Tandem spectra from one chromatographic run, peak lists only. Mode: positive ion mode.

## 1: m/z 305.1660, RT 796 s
303.1927,100
303.1397,78
288.9990,24
287.1276,24
267.1450,31
267.0637,26
263.9039,23
262.9909,21
256.2629,25
256.0144,31
253.1279,26
253.1025,29
240.1635,23
237.8803,30
233.1066,24
227.8131,22
225.1593,24
217.1006,35
208.1278,26
202.8696,23
199.0859,22
195.0737,21
190.8713,26
170.1949,24
93.0775,28
46.9992,31

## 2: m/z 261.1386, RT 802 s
259.1667,100
239.9502,51
236.0171,62
226.9633,64
221.9391,58
221.1688,55
213.1563,51
212.1115,59
196.9710,49
183.0878,77
160.0728,47
157.1027,59
135.0019,47
121.0997,56
115.9538,59
106.9666,68
85.9865,69

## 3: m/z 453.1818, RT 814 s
451.3810,43
450.3539,37
449.2528,38
440.3745,47
437.3391,48
435.2937,42
425.8283,38
383.3153,47
383.1295,53
355.1585,48
337.4193,43
325.8935,55
299.2038,46
289.1137,36
282.8100,45
281.0922,37
256.2498,43
239.1649,43
239.1433,54
237.1500,100
233.1245,41
224.8814,52
222.1380,41
198.8695,44
194.1046,60
192.0691,54
187.1553,37
113.0533,42

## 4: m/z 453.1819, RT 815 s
451.4038,74
451.2238,71
451.0378,82
450.7504,77
419.2980,82
416.9091,72
415.4785,52
412.3592,71
408.3504,61
393.8459,59
386.8270,67
383.0231,57
354.2171,66
337.9052,77
320.1091,71
307.8056,64
284.0594,61
281.0217,100
273.2292,64
265.3224,72
251.0605,67
235.1311,57
184.8870,43
177.1261,89
164.1499,69
159.0896,62
111.1146,85

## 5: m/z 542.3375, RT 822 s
520.3359,25
518.2995,38
505.0591,29
498.0612,28
484.2388,24
483.2441,90
377.7796,35
339.2802,32
338.2671,24
338.1176,32
337.2737,99
315.0162,33
313.2066,26
284.1769,29
268.1473,23
263.2405,24
245.2261,26
240.0951,24
217.1059,27
210.0498,27
177.1527,27
147.9936,26
146.9807,100
137.1295,27
137.0935,25
123.1187,25
121.1019,26
97.1023,24

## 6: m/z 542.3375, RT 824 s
540.3421,12
530.1660,16
524.0658,15
522.5451,16
498.9947,13
496.4549,13
484.2420,23
483.2469,56
453.1967,13
404.2068,13
360.2287,12
359.2623,12
353.2667,15
339.2863,12
337.2773,33
334.1514,12
275.2103,12
269.2600,17
263.2326,14
217.2029,15
176.9939,13
147.9881,15
147.1185,14
146.9810,100
134.9673,16
109.1036,12
95.0850,14
93.0677,12

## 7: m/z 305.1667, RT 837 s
303.1409,100
303.0684,11
302.9853,12
302.9091,12
300.8377,12
298.8767,10
284.9123,10
283.1045,12
282.1897,10
282.0038,12
278.1700,10
267.8705,10
263.1002,10
245.1203,10
242.2031,13
241.1499,19
239.1586,22
238.1286,10
237.8861,13
226.1186,11
217.1090,13
213.7933,11
180.8862,11
172.9973,12
166.1015,9
159.9646,11
158.9718,13
60.9904,10

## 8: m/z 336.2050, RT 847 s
334.3120,21
328.9226,22
295.0941,17
292.9116,16
282.0912,18
256.1228,22
233.0945,19
228.9501,20
228.0986,16
217.0918,22
202.0767,16
201.0724,27
200.0711,44
198.1255,30
196.1102,77
192.7761,29
183.9726,17
183.0851,21
182.0814,100
176.1109,19
167.0728,16
154.0669,33
151.8491,28
145.0452,16
143.1649,20
142.0526,17
141.0746,26
135.0045,17

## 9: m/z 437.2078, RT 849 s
435.3813,43
434.2897,67
434.1694,49
432.1687,53
421.3557,100
415.8866,63
399.8137,43
394.0364,55
393.2229,41
390.0680,45
384.3149,43
383.3110,85
377.3173,57
371.1674,41
357.3676,63
344.8819,41
322.3250,49
315.8722,51
303.1208,59
287.0904,48
266.0822,45
216.9245,48
184.8888,45
173.1179,43
157.0855,62
125.1122,52
91.8946,45
47.9868,44

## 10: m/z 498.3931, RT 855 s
496.3380,10
496.2290,10
495.3471,12
481.3718,14
480.3652,35
480.2525,9
480.1609,9
470.8905,8
469.2379,9
455.3221,9
454.6853,10
454.1295,9
450.7935,8
442.3356,8
417.7474,11
362.9272,9
294.9399,13
239.1649,12
237.1568,18
236.1497,100
227.0715,10
197.9473,8
188.1068,13
185.0836,9
184.0753,29
175.1559,10
134.9697,11
69.0180,11

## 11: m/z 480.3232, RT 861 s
461.4252,10
341.2937,5
340.2917,25
339.2889,100
309.2959,4
308.2958,6

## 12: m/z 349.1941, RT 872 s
347.2607,100
335.3021,61
331.2400,44
327.2062,47
320.2769,48
318.0759,45
309.2078,41
300.8792,53
295.1859,47
290.6996,47
289.9230,41
289.1617,73
282.9103,45
275.0551,59
270.8430,67
260.9128,47
209.0819,52
136.0585,80
130.0622,49
45.9517,66

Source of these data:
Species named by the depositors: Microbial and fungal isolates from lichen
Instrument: maXis
Run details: material: agar culture extract
Title: Lichen isolates
